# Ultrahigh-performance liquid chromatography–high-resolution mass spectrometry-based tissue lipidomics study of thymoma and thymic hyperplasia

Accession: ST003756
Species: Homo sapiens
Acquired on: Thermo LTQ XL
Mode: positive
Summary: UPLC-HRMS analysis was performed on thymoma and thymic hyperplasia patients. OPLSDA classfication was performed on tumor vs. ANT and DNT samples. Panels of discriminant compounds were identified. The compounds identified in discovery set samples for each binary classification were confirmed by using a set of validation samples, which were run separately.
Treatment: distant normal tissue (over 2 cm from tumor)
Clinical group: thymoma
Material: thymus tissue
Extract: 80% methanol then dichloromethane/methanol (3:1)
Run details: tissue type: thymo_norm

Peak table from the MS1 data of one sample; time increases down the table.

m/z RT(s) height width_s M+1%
879.746 913 7.8e3 14 -
623.597 913 6.2e3 10 -
964.795 913 6.0e3 41 -
880.715 914 2.4e4 12 58
812.652 914 1.4e4 13 52
804.682 914 1.4e4 6 37
643.605 914 1.3e4 16 -
647.557 914 7.2e3 17 -
936.732 914 7.0e3 13 -
835.720 914 6.7e3 40 -
984.819 914 6.3e3 11 -
856.715 915 3.3e4 16 48
429.381 915 6.3e3 16 -
670.634 915 6.2e3 25 -
608.633 916 1.4e4 10 57
786.636 916 1.2e4 10 42
660.664 916 1.2e4 8 37
642.602 917 2.7e4 27 -
1017.989 917 8.0e3 10 -
550.591 917 6.4e3 10 -
679.708 918 4.5e4 9 38
205.075 918 1.7e4 74 -
429.422 918 8.4e3 6 -
473.394 918 8.0e3 12 -
880.738 918 6.0e3 4 -
684.613 919 5.6e4 12 34
839.752 919 7.0e3 20 -
918.721 919 6.4e3 16 -
596.596 919 6.2e3 35 -
886.750 919 7.0e4 14 51
114.066 919 4.3e4 128 -
941.798 919 2.4e4 12 -
715.584 919 9.1e3 12 46
200.141 919 8.3e3 12 -
812.670 919 6.7e3 7 -
656.630 919 6.1e3 8 50
250.956 920 3.6e4 118 -
846.291 920 1.5e4 10 80
891.704 920 1.1e4 15 59
731.557 920 6.6e3 12 63
912.765 921 4.8e4 17 70
838.749 921 1.1e4 19 -
846.693 921 9.3e3 11 45
869.720 921 7.9e3 28 -
922.725 921 6.6e3 9 -
898.725 921 6.2e3 14 -
764.676 922 6.5e4 10 50
862.749 922 3.3e4 41 -
837.736 922 1.0e4 11 -
806.686 922 8.2e3 15 -
757.573 922 7.9e3 10 56
741.599 922 7.5e3 11 67
650.645 923 6.5e4 9 36
790.692 923 3.9e4 13 45
940.795 923 3.6e4 16 -
429.374 923 2.9e4 14 -
872.710 923 2.2e4 8 44
384.337 923 1.7e4 21 26
429.414 923 1.7e4 6 -
198.275 923 1.3e4 41 -
200.145 923 1.0e4 13 -
917.719 923 9.6e3 12 -
172.133 923 6.3e3 22 -
865.767 924 2.1e4 36 25
648.664 924 1.1e4 15 39
676.660 924 1.0e4 11 34
622.648 925 1.0e4 9 -
384.371 926 7.1e3 27 -
429.365 926 6.3e3 22 -
788.676 927 6.1e4 12 40
238.095 928 9.6e3 122 -
864.765 929 4.1e4 33 -
830.662 929 3.1e4 9 41
909.716 929 8.4e3 19 -
767.614 929 7.6e3 12 43
842.722 930 1.6e4 10 -
265.196 930 9.8e3 75 -
436.342 931 3.0e4 72 -
429.397 931 1.7e4 14 -
384.364 931 9.3e3 10 -
814.691 932 3.5e4 12 -
429.416 932 1.4e4 6 25
522.560 932 9.6e3 10 -
338.328 932 9.4e3 7 -
920.816 932 8.7e3 15 -
921.751 932 7.7e3 21 -
429.386 932 6.7e3 9 -
724.644 933 7.6e3 14 42
533.525 933 7.4e3 9 -
966.812 933 6.4e3 39 73
895.736 934 1.8e4 30 53
945.830 934 1.4e4 27 -
750.659 934 1.4e4 11 50
911.709 934 6.9e3 38 -
113.107 935 3.2e4 73 -
664.659 935 1.1e4 12 42
184.170 937 2.8e4 92 -
338.336 937 6.3e3 5 -
944.827 938 2.1e4 39 -
214.090 938 1.8e4 90 -
920.737 938 6.4e3 19 -
942.811 939 3.5e4 16 69
437.345 939 7.2e3 55 -
385.340 939 6.4e3 22 -
893.720 940 1.9e4 14 64
840.706 940 1.6e4 24 79
909.694 940 9.1e3 13 53
800.748 940 8.9e3 12 60
485.467 941 1.8e4 47 -
919.735 941 9.6e3 15 -
116.107 941 8.6e3 87 -
866.780 942 2.7e4 17 44
920.309 942 1.7e4 16 83
324.217 942 9.8e3 44 -
776.674 942 9.1e3 19 -
766.692 943 6.9e4 9 47
920.827 943 3.6e4 17 60
125.107 943 2.0e4 53 -
947.846 943 9.3e3 18 -
858.730 943 8.2e3 16 59
871.735 943 7.4e3 17 66
918.812 944 7.3e4 37 47
712.645 944 6.6e4 10 36
897.751 944 1.4e4 15 56
200.147 944 9.4e3 19 -
743.615 944 8.6e3 13 67
429.396 944 8.5e3 4 -
636.664 944 8.5e3 13 24
130.159 945 2.3e4 62 -
759.588 945 8.6e3 7 40
808.700 945 7.0e3 11 66
946.842 946 1.3e4 18 -
769.631 947 2.5e4 10 49
785.604 947 1.6e4 11 39
120.044 947 9.2e3 82 -
104.070 947 9.1e3 16 -
740.662 948 7.5e3 11 -
795.645 949 1.7e4 11 45
811.620 949 1.6e4 9 46
338.328 949 1.1e4 7 -
772.625 949 1.1e4 11 69
821.662 950 2.2e4 9 48
458.439 950 7.8e3 35 -
837.635 951 1.9e4 10 61
768.687 951 6.3e3 16 -
726.660 952 7.3e3 21 50
115.123 953 2.7e4 72 -
866.722 953 1.7e4 17 54
872.774 953 6.9e3 3 -
847.677 954 1.1e4 15 54
892.737 955 2.0e4 12 68
752.676 955 1.9e4 14 55
338.333 955 8.0e3 10 -
872.759 956 7.2e3 13 -
200.148 956 6.3e3 6 -
384.339 957 1.8e4 6 -
116.143 958 6.6e4 91 -
778.692 958 2.6e4 17 51
189.097 958 2.5e4 90 -
918.753 958 2.2e4 15 63
863.651 958 1.1e4 15 -
384.367 958 6.1e3 9 -
144.102 958 6.0e3 23 -
880.718 959 5.2e4 13 62
944.769 959 3.3e4 9 59
908.748 959 2.1e4 12 72
994.329 959 1.9e4 11 88
429.393 959 1.5e4 16 -
385.341 959 7.7e3 16 -
821.807 959 7.5e3 9 41
227.164 959 6.9e3 32 -
776.747 960 1.9e4 10 38
972.801 960 9.7e3 9 81
802.765 961 4.4e4 9 51
899.709 961 2.3e4 10 53
830.723 961 1.6e4 18 -
873.693 961 1.3e4 11 -
805.710 961 1.1e4 16 -
847.822 962 2.0e4 8 52
915.683 962 1.7e4 10 60
889.667 962 9.5e3 14 69
205.086 962 7.6e3 67 -
384.370 963 7.5e3 34 -
804.707 964 1.8e4 16 -
922.843 964 1.0e4 17 65
874.696 964 6.1e3 12 -
894.811 965 2.4e4 14 47
768.708 965 2.4e4 9 62
771.646 965 2.0e4 8 56
443.420 965 1.9e4 89 -
280.264 965 1.0e4 61 -
831.725 965 8.6e3 12 -
745.630 965 6.4e3 9 -
385.362 965 6.2e3 26 -
787.620 966 1.2e4 7 46
818.772 968 9.0e3 7 -
792.675 968 8.4e3 7 -
792.752 968 8.3e3 6 -
268.076 968 6.9e3 91 -
823.678 968 5.5e4 9 40
